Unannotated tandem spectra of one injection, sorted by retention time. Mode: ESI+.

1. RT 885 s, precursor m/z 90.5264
ProductMz, int
77.9882, 14
78.9976, 47
79.0163, 16
87.0038, 100
88.0049, 70
88.0231, 53

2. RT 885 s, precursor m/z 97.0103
ProductMz, int
87.0047, 100
88.0025, 30
89.5055, 28

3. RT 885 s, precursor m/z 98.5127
ProductMz, int
78.0013, 33
86.0069, 12
87.0036, 78
88.0053, 17
88.0248, 23
90.0093, 6
91.0351, 19
95.0236, 16
95.0443, 13
96.0107, 74
97.0090, 100

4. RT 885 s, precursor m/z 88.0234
ProductMz, int
84.0044, 100
86.0072, 72

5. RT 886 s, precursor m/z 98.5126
ProductMz, int
77.9980, 9
86.0082, 9
87.0053, 73
88.0060, 24
88.0223, 7
89.0329, 8
90.9460, 5
95.0137, 28
95.0359, 3
96.0095, 100
97.0098, 35

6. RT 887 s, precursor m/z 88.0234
ProductMz, int
74.9364, 13
77.9988, 100
83.9949, 21
84.0149, 28
85.0094, 15
86.0066, 69

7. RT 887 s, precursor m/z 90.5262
ProductMz, int
77.9974, 3
86.9705, 7
87.0044, 100
87.0912, 4
88.0044, 7
88.0247, 11

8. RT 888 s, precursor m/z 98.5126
ProductMz, int
77.9977, 9
79.0162, 5
86.0070, 13
86.0503, 4
87.0042, 100
87.0639, 6
88.0060, 12
88.0203, 6
89.0047, 6
90.0068, 7
91.0257, 6
95.0098, 16
96.0097, 79
97.0104, 4

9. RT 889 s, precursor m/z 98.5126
ProductMz, int
78.0001, 11
82.9976, 4
86.9691, 3
87.0046, 100
88.0030, 6
90.9477, 4
92.1202, 3
96.0104, 73
97.0110, 8

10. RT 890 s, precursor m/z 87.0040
ProductMz, int
75.0101, 17
77.0003, 17
82.9775, 14
84.0145, 100
87.0036, 12

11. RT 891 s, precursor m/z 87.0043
ProductMz, int
75.0090, 35
77.0031, 19
82.9796, 21
83.9982, 19
84.0146, 100
87.0052, 57

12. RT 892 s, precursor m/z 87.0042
ProductMz, int
74.9787, 26
75.0099, 34
76.9787, 23
76.9979, 88
80.0122, 37
81.0129, 42
84.0139, 100
84.0415, 37
87.0065, 65

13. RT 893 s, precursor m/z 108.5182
ProductMz, int
77.9982, 11
86.0064, 10
87.0043, 100
95.0114, 3
96.0097, 59
99.9470, 6
105.0169, 9

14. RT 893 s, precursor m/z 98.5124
ProductMz, int
77.9976, 9
86.0069, 13
87.0046, 100
88.0040, 7
90.9493, 11
95.0102, 9
96.0097, 97
96.0810, 3
97.0086, 10

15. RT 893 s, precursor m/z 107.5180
ProductMz, int
75.0076, 9
77.0023, 14
84.0150, 7
85.9223, 5
86.0078, 36
86.9731, 5
87.0042, 6
93.0208, 100
95.0111, 22
97.9523, 5
102.0104, 6
102.0274, 10
104.0169, 8
105.0264, 6

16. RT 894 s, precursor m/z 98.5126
ProductMz, int
77.9981, 11
83.0006, 4
86.0064, 12
87.0037, 94
87.0645, 3
89.0074, 7
90.9465, 11
95.0163, 3
96.0096, 100
97.0119, 3

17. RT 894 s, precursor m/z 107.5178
ProductMz, int
79.0025, 4
83.9964, 6
84.0157, 25
85.0511, 4
86.0067, 48
87.0085, 4
91.9085, 9
93.0211, 100
94.0180, 6
95.0080, 6
95.0319, 5
104.0191, 5
105.0320, 9

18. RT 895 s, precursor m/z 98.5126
ProductMz, int
77.9984, 9
87.0048, 100
88.0011, 5
90.0118, 4
90.9479, 19
95.0123, 6
96.0097, 80
97.0117, 10

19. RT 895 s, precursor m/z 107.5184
ProductMz, int
84.0165, 16
86.0052, 37
90.9027, 4
90.9513, 6
93.0211, 100
95.0137, 12
95.0338, 11
96.0160, 11
97.9500, 6
105.0298, 6

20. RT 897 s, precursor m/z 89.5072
ProductMz, int
77.9985, 18
86.0114, 3
87.0044, 100

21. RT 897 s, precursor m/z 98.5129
ProductMz, int
77.9997, 14
86.0067, 10
87.0047, 100
88.0062, 5
90.9486, 7
96.0109, 49
97.0094, 7

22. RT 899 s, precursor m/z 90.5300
ProductMz, int
77.9990, 13
86.9730, 5
87.0044, 100
88.0231, 5

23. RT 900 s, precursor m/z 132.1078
ProductMz, int
80.9915, 8
86.0960, 100
87.0040, 9
90.9016, 13
90.9476, 13
93.0206, 14
97.0110, 7
100.9434, 13
107.0239, 7
111.0192, 8
113.9689, 14
115.9653, 20
124.0443, 7
132.1075, 7

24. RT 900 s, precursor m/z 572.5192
ProductMz, int
188.0013, 33
203.9636, 7
290.9763, 6
329.9463, 6
337.2128, 6
339.2260, 12
482.8073, 8
497.0444, 8
526.5066, 100
527.0034, 17
527.5217, 6
539.5043, 13
551.0111, 8
551.2293, 7

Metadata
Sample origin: Mus musculus
Mass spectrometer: maXis
Preparation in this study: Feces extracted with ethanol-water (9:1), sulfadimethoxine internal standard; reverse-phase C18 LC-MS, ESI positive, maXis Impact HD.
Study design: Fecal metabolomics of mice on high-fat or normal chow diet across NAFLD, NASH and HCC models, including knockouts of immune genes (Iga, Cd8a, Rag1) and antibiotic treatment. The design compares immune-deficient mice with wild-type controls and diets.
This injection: health: NASH, HCC, CD8KO; treatment: high-fat diet; method: reverse phase C18, ESI positive, maXis Impact HD; extract: ethanol-water (9:1); antibiotics: none; time: 11 months; genotype: Cd8a knockout; material: feces; strain: C57Bl/6
Title: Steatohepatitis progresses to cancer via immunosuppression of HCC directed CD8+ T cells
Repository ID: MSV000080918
